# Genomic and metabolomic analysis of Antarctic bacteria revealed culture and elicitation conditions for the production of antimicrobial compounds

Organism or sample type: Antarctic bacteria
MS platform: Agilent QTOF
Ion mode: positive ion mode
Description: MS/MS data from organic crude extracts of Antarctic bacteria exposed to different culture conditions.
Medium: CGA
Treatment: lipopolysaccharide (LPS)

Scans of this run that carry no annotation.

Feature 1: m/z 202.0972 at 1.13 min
• m/z: 51.0164 ab: 999
• m/z: 52.0115 ab: 317
• m/z: 53.0175 ab: 109
• m/z: 55.0212 ab: 507
• m/z: 56.0284 ab: 132
• m/z: 57.0359 ab: 243
• m/z: 58.9325 ab: 58
• m/z: 62.0092 ab: 165
• m/z: 63.0153 ab: 524
• m/z: 64.0138 ab: 138
• m/z: 65.0323 ab: 97
• m/z: 69.0362 ab: 96
• m/z: 75.0137 ab: 339
• m/z: 77.0294 ab: 924
• m/z: 78.0247 ab: 97
• m/z: 88.0051 ab: 191
• m/z: 89.0254 ab: 75
• m/z: 91.0417 ab: 508
• m/z: 92.0417 ab: 116
• m/z: 101.0282 ab: 34
• m/z: 103.0420 ab: 265
• m/z: 104.0390 ab: 190
• m/z: 113.0241 ab: 188
• m/z: 115.0375 ab: 691
• m/z: 117.0443 ab: 106
• m/z: 141.0409 ab: 57
• m/z: 145.0544 ab: 72

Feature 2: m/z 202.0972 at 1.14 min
• m/z: 51.0171 ab: 299
• m/z: 52.0135 ab: 121
• m/z: 52.9379 ab: 32
• m/z: 54.0154 ab: 105
• m/z: 55.0209 ab: 260
• m/z: 63.0157 ab: 116
• m/z: 65.0282 ab: 161
• m/z: 75.0065 ab: 47
• m/z: 76.0217 ab: 96
• m/z: 77.0300 ab: 999
• m/z: 78.0342 ab: 92
• m/z: 79.0220 ab: 37
• m/z: 89.0293 ab: 127
• m/z: 90.0298 ab: 42
• m/z: 91.0421 ab: 212
• m/z: 96.0459 ab: 40
• m/z: 102.0320 ab: 167
• m/z: 103.0408 ab: 294
• m/z: 104.0466 ab: 21
• m/z: 113.0260 ab: 82
• m/z: 150.0331 ab: 50

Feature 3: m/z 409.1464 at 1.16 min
• m/z: 55.0444 ab: 508
• m/z: 57.0630 ab: 370
• m/z: 65.0316 ab: 481
• m/z: 68.0100 ab: 369
• m/z: 69.0624 ab: 909
• m/z: 70.9882 ab: 619
• m/z: 77.0286 ab: 948
• m/z: 103.0404 ab: 763
• m/z: 106.0177 ab: 481
• m/z: 110.9743 ab: 716
• m/z: 127.0384 ab: 490
• m/z: 128.9829 ab: 608
• m/z: 137.0104 ab: 415
• m/z: 142.0458 ab: 364
• m/z: 143.0600 ab: 498
• m/z: 155.0610 ab: 934
• m/z: 156.0768 ab: 454
• m/z: 167.0505 ab: 521
• m/z: 168.0565 ab: 644
• m/z: 170.0434 ab: 403
• m/z: 181.0274 ab: 747
• m/z: 183.0194 ab: 656
• m/z: 197.0435 ab: 394
• m/z: 206.0564 ab: 369
• m/z: 209.0769 ab: 364
• m/z: 215.0593 ab: 690
• m/z: 251.0479 ab: 999
• m/z: 288.0671 ab: 367

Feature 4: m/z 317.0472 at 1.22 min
• m/z: 53.0240 ab: 890
• m/z: 54.0272 ab: 94
• m/z: 55.0028 ab: 741
• m/z: 55.0384 ab: 75
• m/z: 56.0040 ab: 56
• m/z: 63.0063 ab: 59
• m/z: 65.0205 ab: 404
• m/z: 78.9944 ab: 84
• m/z: 79.0123 ab: 100
• m/z: 81.0120 ab: 999
• m/z: 90.9925 ab: 120
• m/z: 93.0077 ab: 116
• m/z: 103.0253 ab: 135
• m/z: 106.9994 ab: 955
• m/z: 108.9967 ab: 64
• m/z: 109.0293 ab: 37
• m/z: 116.9894 ab: 73
• m/z: 118.0336 ab: 51
• m/z: 128.0292 ab: 38
• m/z: 130.0279 ab: 44
• m/z: 134.9858 ab: 79
• m/z: 134.9976 ab: 36
• m/z: 136.9849 ab: 118
• m/z: 144.0370 ab: 47
• m/z: 152.0107 ab: 41
• m/z: 166.0211 ab: 32
• m/z: 167.0326 ab: 44
• m/z: 228.0239 ab: 54

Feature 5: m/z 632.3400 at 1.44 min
• m/z: 70.0777 ab: 447
• m/z: 77.0514 ab: 356
• m/z: 140.0520 ab: 395
• m/z: 140.0908 ab: 398
• m/z: 144.0951 ab: 355
• m/z: 157.1210 ab: 593
• m/z: 158.0889 ab: 455
• m/z: 166.0970 ab: 862
• m/z: 202.1182 ab: 583
• m/z: 203.1239 ab: 340
• m/z: 225.9871 ab: 417
• m/z: 228.1218 ab: 406
• m/z: 232.1357 ab: 350
• m/z: 246.1485 ab: 523
• m/z: 249.1379 ab: 669
• m/z: 265.1323 ab: 347
• m/z: 274.1445 ab: 594
• m/z: 283.1488 ab: 668
• m/z: 288.0305 ab: 999
• m/z: 312.2072 ab: 735
• m/z: 327.2515 ab: 390
• m/z: 350.1763 ab: 362
• m/z: 357.1927 ab: 339
• m/z: 379.2387 ab: 348
• m/z: 447.3094 ab: 475
• m/z: 465.3259 ab: 372
• m/z: 482.2705 ab: 547
• m/z: 543.3572 ab: 362

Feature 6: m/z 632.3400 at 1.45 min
• m/z: 95.0898 ab: 297
• m/z: 109.0736 ab: 171
• m/z: 135.0043 ab: 163
• m/z: 140.0658 ab: 999
• m/z: 144.0822 ab: 226
• m/z: 155.0727 ab: 223
• m/z: 163.0613 ab: 250
• m/z: 186.0091 ab: 205
• m/z: 197.9996 ab: 185
• m/z: 241.1050 ab: 191
• m/z: 245.0638 ab: 245
• m/z: 245.1005 ab: 298
• m/z: 253.1933 ab: 243
• m/z: 258.1017 ab: 321
• m/z: 288.0855 ab: 242
• m/z: 300.1133 ab: 548
• m/z: 302.1407 ab: 313
• m/z: 318.1286 ab: 201
• m/z: 325.0969 ab: 173
• m/z: 325.1740 ab: 258
• m/z: 330.0425 ab: 191
• m/z: 401.1927 ab: 164
• m/z: 448.2235 ab: 275
• m/z: 462.2845 ab: 185
• m/z: 488.2353 ab: 191
• m/z: 509.2073 ab: 157
• m/z: 558.3015 ab: 320
• m/z: 632.3309 ab: 705

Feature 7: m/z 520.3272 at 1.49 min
• m/z: 55.0388 ab: 798
• m/z: 57.0182 ab: 999
• m/z: 67.0364 ab: 469
• m/z: 81.0469 ab: 567
• m/z: 91.0293 ab: 491
• m/z: 93.0444 ab: 448
• m/z: 95.0592 ab: 421
• m/z: 105.0407 ab: 370
• m/z: 109.0701 ab: 261
• m/z: 117.0376 ab: 358
• m/z: 119.0535 ab: 451
• m/z: 120.0534 ab: 265
• m/z: 129.0346 ab: 291
• m/z: 132.0291 ab: 247
• m/z: 133.0635 ab: 215
• m/z: 143.0465 ab: 526
• m/z: 145.0620 ab: 351
• m/z: 147.0788 ab: 241
• m/z: 154.0347 ab: 232
• m/z: 155.0400 ab: 403
• m/z: 157.0589 ab: 655
• m/z: 158.0620 ab: 250
• m/z: 159.0727 ab: 403
• m/z: 162.0519 ab: 246
• m/z: 183.0627 ab: 360
• m/z: 185.0842 ab: 377
• m/z: 197.0784 ab: 444
• m/z: 209.0742 ab: 616

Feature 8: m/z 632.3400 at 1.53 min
• m/z: 105.0661 ab: 362
• m/z: 144.0426 ab: 999
• m/z: 167.0690 ab: 232
• m/z: 223.0914 ab: 446
• m/z: 257.1584 ab: 322
• m/z: 259.0873 ab: 335
• m/z: 260.1348 ab: 339
• m/z: 273.1143 ab: 436
• m/z: 289.0664 ab: 295
• m/z: 296.0911 ab: 237
• m/z: 336.1848 ab: 259
• m/z: 345.1454 ab: 366
• m/z: 358.1446 ab: 433
• m/z: 368.2451 ab: 346
• m/z: 372.1527 ab: 598
• m/z: 393.1926 ab: 265
• m/z: 406.0861 ab: 232
• m/z: 447.2490 ab: 231
• m/z: 451.2155 ab: 459
• m/z: 454.1348 ab: 245
• m/z: 469.2555 ab: 597
• m/z: 484.1942 ab: 346
• m/z: 488.2517 ab: 574
• m/z: 513.2885 ab: 434
• m/z: 558.1956 ab: 321
• m/z: 558.3284 ab: 376
• m/z: 560.3139 ab: 268
• m/z: 632.3395 ab: 699

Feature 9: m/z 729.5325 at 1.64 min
• m/z: 83.0507 ab: 266
• m/z: 95.0466 ab: 449
• m/z: 105.0260 ab: 241
• m/z: 111.0341 ab: 221
• m/z: 133.0468 ab: 237
• m/z: 143.0269 ab: 273
• m/z: 145.0419 ab: 801
• m/z: 147.0579 ab: 447
• m/z: 157.0361 ab: 342
• m/z: 159.0506 ab: 232
• m/z: 169.0304 ab: 687
• m/z: 171.0456 ab: 372
• m/z: 183.0444 ab: 281
• m/z: 185.0578 ab: 999
• m/z: 197.0528 ab: 385
• m/z: 203.0578 ab: 587
• m/z: 209.0455 ab: 297
• m/z: 211.0603 ab: 428
• m/z: 223.0568 ab: 440
• m/z: 225.0703 ab: 263
• m/z: 229.0648 ab: 920
• m/z: 230.0668 ab: 232
• m/z: 243.0751 ab: 312
• m/z: 251.0779 ab: 973
• m/z: 255.0696 ab: 458
• m/z: 269.0792 ab: 207
• m/z: 293.1054 ab: 665
• m/z: 311.1084 ab: 509

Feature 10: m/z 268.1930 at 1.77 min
• m/z: 51.0224 ab: 246
• m/z: 53.0376 ab: 105
• m/z: 65.0380 ab: 239
• m/z: 66.0442 ab: 213
• m/z: 77.0381 ab: 424
• m/z: 80.0486 ab: 514
• m/z: 91.0405 ab: 98
• m/z: 91.0527 ab: 270
• m/z: 93.0573 ab: 142
• m/z: 106.0598 ab: 120
• m/z: 107.0602 ab: 549
• m/z: 108.0650 ab: 67
• m/z: 115.0552 ab: 234
• m/z: 117.0585 ab: 132
• m/z: 118.0646 ab: 614
• m/z: 119.0677 ab: 93
• m/z: 127.0528 ab: 76
• m/z: 128.0594 ab: 90
• m/z: 139.0520 ab: 77
• m/z: 140.0550 ab: 203
• m/z: 143.0696 ab: 65
• m/z: 166.0622 ab: 155
• m/z: 167.0728 ab: 999
• m/z: 168.0778 ab: 493
• m/z: 169.0851 ab: 114
• m/z: 182.0887 ab: 70
• m/z: 183.0946 ab: 90
• m/z: 209.1065 ab: 66

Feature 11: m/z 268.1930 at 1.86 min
• m/z: 52.0081 ab: 96
• m/z: 53.0161 ab: 95
• m/z: 65.0115 ab: 336
• m/z: 66.0182 ab: 260
• m/z: 77.0081 ab: 625
• m/z: 78.0089 ab: 105
• m/z: 80.0163 ab: 190
• m/z: 82.0251 ab: 125
• m/z: 91.0171 ab: 689
• m/z: 92.0222 ab: 143
• m/z: 93.0191 ab: 195
• m/z: 107.0160 ab: 303
• m/z: 117.0081 ab: 208
• m/z: 118.0153 ab: 343
• m/z: 127.0013 ab: 188
• m/z: 128.0104 ab: 154
• m/z: 128.9969 ab: 92
• m/z: 129.0161 ab: 153
• m/z: 130.0093 ab: 151
• m/z: 139.0001 ab: 156
• m/z: 139.9925 ab: 84
• m/z: 166.0020 ab: 116
• m/z: 167.0047 ab: 999
• m/z: 168.0114 ab: 730
• m/z: 169.0152 ab: 137
• m/z: 180.9987 ab: 110
• m/z: 182.0219 ab: 189
• m/z: 183.0170 ab: 125

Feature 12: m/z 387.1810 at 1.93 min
• m/z: 53.0094 ab: 27
• m/z: 55.0256 ab: 53
• m/z: 57.0406 ab: 33
• m/z: 65.0117 ab: 48
• m/z: 69.0073 ab: 45
• m/z: 70.0103 ab: 41
• m/z: 77.0135 ab: 535
• m/z: 78.0161 ab: 61
• m/z: 79.0296 ab: 476
• m/z: 80.0343 ab: 41
• m/z: 83.0627 ab: 23
• m/z: 91.0318 ab: 177
• m/z: 93.0490 ab: 95
• m/z: 95.0614 ab: 21
• m/z: 103.0356 ab: 211
• m/z: 105.0524 ab: 999
• m/z: 106.0543 ab: 85
• m/z: 107.0308 ab: 29
• m/z: 117.0408 ab: 21

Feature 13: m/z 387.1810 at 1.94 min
• m/z: 65.0318 ab: 63
• m/z: 69.0241 ab: 28
• m/z: 77.0301 ab: 584
• m/z: 78.0340 ab: 53
• m/z: 79.0450 ab: 411
• m/z: 79.0703 ab: 23
• m/z: 81.0604 ab: 49
• m/z: 91.0450 ab: 149
• m/z: 93.0588 ab: 73
• m/z: 103.0424 ab: 262
• m/z: 105.0576 ab: 999
• m/z: 106.0617 ab: 58
• m/z: 119.0348 ab: 21
• m/z: 129.0543 ab: 39
• m/z: 258.0528 ab: 23

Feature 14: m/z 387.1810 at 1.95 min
• m/z: 51.0168 ab: 46
• m/z: 55.0486 ab: 43
• m/z: 57.0621 ab: 34
• m/z: 65.0300 ab: 67
• m/z: 67.0461 ab: 22
• m/z: 77.0299 ab: 465
• m/z: 78.0332 ab: 71
• m/z: 79.0460 ab: 575
• m/z: 80.0490 ab: 29
• m/z: 91.0442 ab: 133
• m/z: 93.0580 ab: 42
• m/z: 95.0643 ab: 31
• m/z: 103.0429 ab: 217
• m/z: 104.0446 ab: 36
• m/z: 105.0583 ab: 999
• m/z: 106.0609 ab: 92
• m/z: 107.0371 ab: 31
• m/z: 119.0336 ab: 24
• m/z: 133.0830 ab: 27
• m/z: 371.0725 ab: 24

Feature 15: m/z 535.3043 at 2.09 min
• m/z: 81.0366 ab: 376
• m/z: 83.0520 ab: 256
• m/z: 91.0167 ab: 999
• m/z: 93.0298 ab: 543
• m/z: 94.0304 ab: 217
• m/z: 97.0261 ab: 479
• m/z: 98.0579 ab: 250
• m/z: 105.0260 ab: 525
• m/z: 117.0217 ab: 453
• m/z: 120.0286 ab: 227
• m/z: 121.0494 ab: 429
• m/z: 128.0076 ab: 209
• m/z: 131.0312 ab: 239
• m/z: 133.0429 ab: 394
• m/z: 133.9995 ab: 220
• m/z: 135.0614 ab: 213
• m/z: 142.0205 ab: 246
• m/z: 145.0387 ab: 236
• m/z: 147.0560 ab: 594
• m/z: 169.0268 ab: 249
• m/z: 171.0484 ab: 225
• m/z: 173.0592 ab: 322
• m/z: 183.0413 ab: 466
• m/z: 187.0241 ab: 243
• m/z: 200.0372 ab: 267
• m/z: 213.9832 ab: 265
• m/z: 223.0549 ab: 245
• m/z: 279.0962 ab: 236

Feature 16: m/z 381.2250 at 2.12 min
• m/z: 54.9942 ab: 211
• m/z: 55.0327 ab: 185
• m/z: 57.0450 ab: 476
• m/z: 67.0256 ab: 999
• m/z: 69.0393 ab: 53
• m/z: 71.0210 ab: 116
• m/z: 77.0071 ab: 279
• m/z: 88.9999 ab: 371
• m/z: 91.0169 ab: 299
• m/z: 93.0293 ab: 97
• m/z: 95.0486 ab: 200
• m/z: 119.0398 ab: 190
• m/z: 131.9265 ab: 127
• m/z: 170.0351 ab: 102
• m/z: 204.9972 ab: 219
• m/z: 208.0197 ab: 152
• m/z: 220.0320 ab: 223

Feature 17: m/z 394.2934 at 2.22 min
• m/z: 57.0679 ab: 999
• m/z: 58.0725 ab: 273
• m/z: 67.0506 ab: 909
• m/z: 69.0715 ab: 478
• m/z: 77.0382 ab: 819
• m/z: 91.0559 ab: 251
• m/z: 103.0519 ab: 211
• m/z: 106.0712 ab: 521
• m/z: 107.0568 ab: 271
• m/z: 115.0509 ab: 805
• m/z: 133.0595 ab: 602
• m/z: 137.0282 ab: 438
• m/z: 154.0629 ab: 503
• m/z: 156.0950 ab: 386
• m/z: 166.0661 ab: 184
• m/z: 179.0770 ab: 433
• m/z: 180.0818 ab: 449
• m/z: 184.1086 ab: 338
• m/z: 198.0538 ab: 274
• m/z: 200.0931 ab: 290
• m/z: 205.0841 ab: 259
• m/z: 208.1054 ab: 247
• m/z: 219.0911 ab: 412
• m/z: 239.0896 ab: 252
• m/z: 256.0954 ab: 274
• m/z: 272.0806 ab: 382
• m/z: 276.0911 ab: 272
• m/z: 281.0585 ab: 651

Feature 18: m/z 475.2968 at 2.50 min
• m/z: 57.0795 ab: 999
• m/z: 58.0826 ab: 55
• m/z: 77.0513 ab: 293
• m/z: 91.0694 ab: 111
• m/z: 92.0715 ab: 28
• m/z: 95.0646 ab: 21
• m/z: 147.1413 ab: 62
• m/z: 152.0885 ab: 69
• m/z: 153.0946 ab: 128
• m/z: 157.0308 ab: 27
• m/z: 169.0976 ab: 27
• m/z: 175.0472 ab: 79
• m/z: 215.0656 ab: 86
• m/z: 233.0755 ab: 43
• m/z: 251.0859 ab: 137

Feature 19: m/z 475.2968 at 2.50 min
• m/z: 51.0309 ab: 30
• m/z: 57.0798 ab: 999
• m/z: 58.0831 ab: 61
• m/z: 77.0519 ab: 372
• m/z: 79.0667 ab: 26
• m/z: 91.0697 ab: 118
• m/z: 95.0645 ab: 49
• m/z: 98.9994 ab: 23
• m/z: 104.0835 ab: 22
• m/z: 105.0886 ab: 56
• m/z: 117.0880 ab: 26
• m/z: 124.0375 ab: 32
• m/z: 139.0199 ab: 31
• m/z: 147.1404 ab: 57
• m/z: 152.0880 ab: 80
• m/z: 153.0967 ab: 187
• m/z: 154.1046 ab: 24
• m/z: 175.0441 ab: 129
• m/z: 210.1528 ab: 21
• m/z: 215.0569 ab: 44
• m/z: 233.0743 ab: 26
• m/z: 251.0903 ab: 97
• m/z: 252.0904 ab: 93
• m/z: 284.2914 ab: 24

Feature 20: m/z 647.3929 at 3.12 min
• m/z: 54.0416 ab: 731
• m/z: 55.0554 ab: 155
• m/z: 67.0541 ab: 659
• m/z: 83.0486 ab: 999
• m/z: 114.0863 ab: 501
• m/z: 147.1135 ab: 206
• m/z: 149.0193 ab: 349
• m/z: 153.0570 ab: 808
• m/z: 295.2471 ab: 95
• m/z: 320.0992 ab: 391
• m/z: 382.3256 ab: 32

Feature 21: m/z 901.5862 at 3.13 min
• m/z: 71.0876 ab: 40
• m/z: 119.0376 ab: 31
• m/z: 130.0692 ab: 43
• m/z: 170.8033 ab: 40
• m/z: 186.0490 ab: 27
• m/z: 203.0436 ab: 39
• m/z: 212.1116 ab: 26
• m/z: 307.1719 ab: 88
• m/z: 329.0758 ab: 34
• m/z: 483.2892 ab: 25
• m/z: 498.2959 ab: 59
• m/z: 571.3060 ab: 28
• m/z: 572.3015 ab: 53
• m/z: 585.3138 ab: 37
• m/z: 588.3496 ab: 39
• m/z: 590.3263 ab: 48
• m/z: 645.3289 ab: 48
• m/z: 646.3555 ab: 39
• m/z: 647.4989 ab: 44
• m/z: 667.4556 ab: 20
• m/z: 738.5670 ab: 27
• m/z: 739.5319 ab: 202
• m/z: 740.5269 ab: 116
• m/z: 742.5233 ab: 57
• m/z: 767.5301 ab: 33
• m/z: 777.5151 ab: 25
• m/z: 884.5931 ab: 37
• m/z: 901.5853 ab: 999

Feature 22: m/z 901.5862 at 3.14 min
• m/z: 70.0652 ab: 185
• m/z: 88.0722 ab: 43
• m/z: 155.1370 ab: 167
• m/z: 185.0467 ab: 21
• m/z: 203.0448 ab: 244
• m/z: 223.1274 ab: 104
• m/z: 329.0883 ab: 44
• m/z: 351.1873 ab: 41
• m/z: 498.3033 ab: 88
• m/z: 508.5052 ab: 78
• m/z: 571.3018 ab: 155
• m/z: 571.3591 ab: 51
• m/z: 586.3260 ab: 31
• m/z: 645.3285 ab: 99
• m/z: 647.3516 ab: 113
• m/z: 651.5085 ab: 11
• m/z: 739.5210 ab: 252
• m/z: 740.5399 ab: 184
• m/z: 742.5504 ab: 93
• m/z: 811.5576 ab: 20
• m/z: 901.5787 ab: 999

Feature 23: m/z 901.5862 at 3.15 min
• m/z: 109.0994 ab: 93
• m/z: 185.0387 ab: 50
• m/z: 186.0467 ab: 44
• m/z: 203.0474 ab: 90
• m/z: 257.0659 ab: 126
• m/z: 337.2401 ab: 112
• m/z: 353.2667 ab: 68
• m/z: 388.2539 ab: 124
• m/z: 421.2533 ab: 105
• m/z: 425.2878 ab: 168
• m/z: 497.3056 ab: 147
• m/z: 571.3107 ab: 134
• m/z: 572.2933 ab: 41
• m/z: 572.4504 ab: 46
• m/z: 585.3290 ab: 37
• m/z: 594.1616 ab: 43
• m/z: 739.5168 ab: 123
• m/z: 739.8680 ab: 56
• m/z: 740.5263 ab: 173
• m/z: 741.5161 ab: 58
• m/z: 883.6013 ab: 41
• m/z: 901.5791 ab: 999

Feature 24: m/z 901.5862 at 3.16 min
• m/z: 71.0847 ab: 94
• m/z: 81.0663 ab: 62
• m/z: 83.0447 ab: 31
• m/z: 174.1300 ab: 92
• m/z: 185.0388 ab: 56
• m/z: 203.0489 ab: 20
• m/z: 225.1374 ab: 10
• m/z: 233.1073 ab: 71
• m/z: 283.2546 ab: 28
• m/z: 410.2478 ab: 33
• m/z: 448.2827 ab: 67
• m/z: 465.4859 ab: 37
• m/z: 507.2166 ab: 142
• m/z: 571.2974 ab: 142
• m/z: 617.5052 ab: 40
• m/z: 646.3351 ab: 33
• m/z: 660.3478 ab: 43
• m/z: 660.8979 ab: 22
• m/z: 664.4403 ab: 47
• m/z: 739.5257 ab: 93
• m/z: 740.5271 ab: 64
• m/z: 741.5468 ab: 81
• m/z: 769.1929 ab: 49
• m/z: 781.5317 ab: 135
• m/z: 901.5822 ab: 999

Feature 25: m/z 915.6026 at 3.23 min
• m/z: 71.0819 ab: 112
• m/z: 101.0565 ab: 58
• m/z: 133.0605 ab: 79
• m/z: 161.1291 ab: 88
• m/z: 177.1243 ab: 42
• m/z: 203.0436 ab: 60
• m/z: 322.2350 ab: 20
• m/z: 329.0883 ab: 43
• m/z: 395.1629 ab: 64
• m/z: 409.2444 ab: 24
• m/z: 483.2729 ab: 60
• m/z: 484.2933 ab: 73
• m/z: 497.3037 ab: 52
• m/z: 511.3162 ab: 19
• m/z: 571.3176 ab: 55
• m/z: 572.3105 ab: 63
• m/z: 573.3514 ab: 29
• m/z: 599.3492 ab: 24
• m/z: 609.3150 ab: 30
• m/z: 673.3839 ab: 42
• m/z: 752.5054 ab: 27
• m/z: 753.5464 ab: 178
• m/z: 754.5471 ab: 38
• m/z: 755.5595 ab: 49
• m/z: 796.5754 ab: 42
• m/z: 856.8780 ab: 87
• m/z: 913.3923 ab: 59
• m/z: 915.5942 ab: 999

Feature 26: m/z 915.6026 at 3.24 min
• m/z: 60.0412 ab: 87
• m/z: 81.0672 ab: 67
• m/z: 170.0495 ab: 38
• m/z: 185.0453 ab: 68
• m/z: 360.2146 ab: 33
• m/z: 395.2660 ab: 31
• m/z: 414.1932 ab: 27
• m/z: 459.1884 ab: 59
• m/z: 512.3100 ab: 57
• m/z: 571.3364 ab: 30
• m/z: 601.3415 ab: 91
• m/z: 645.3364 ab: 49
• m/z: 670.5961 ab: 41
• m/z: 673.3691 ab: 85
• m/z: 695.4558 ab: 42
• m/z: 753.5504 ab: 173
• m/z: 795.5604 ab: 117
• m/z: 796.8304 ab: 68
• m/z: 851.6516 ab: 20
• m/z: 915.5956 ab: 999

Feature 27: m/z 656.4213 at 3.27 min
• m/z: 55.0538 ab: 46
• m/z: 57.0696 ab: 999
• m/z: 58.0722 ab: 31
• m/z: 77.0381 ab: 180
• m/z: 91.0535 ab: 75
• m/z: 92.0559 ab: 39
• m/z: 93.0704 ab: 36
• m/z: 113.0028 ab: 41
• m/z: 133.0988 ab: 40
• m/z: 170.1536 ab: 26
• m/z: 174.1277 ab: 41
• m/z: 183.0932 ab: 25
• m/z: 199.0238 ab: 36
• m/z: 217.0391 ab: 42
• m/z: 233.0333 ab: 62
• m/z: 293.0712 ab: 671
• m/z: 294.0742 ab: 190
• m/z: 295.0703 ab: 25
• m/z: 311.0802 ab: 104
• m/z: 312.0905 ab: 27
• m/z: 349.1323 ab: 73
• m/z: 350.1397 ab: 37
• m/z: 356.2551 ab: 32
• m/z: 387.1126 ab: 803
• m/z: 388.1159 ab: 177
• m/z: 389.1373 ab: 26
• m/z: 443.1722 ab: 230
• m/z: 444.1816 ab: 102
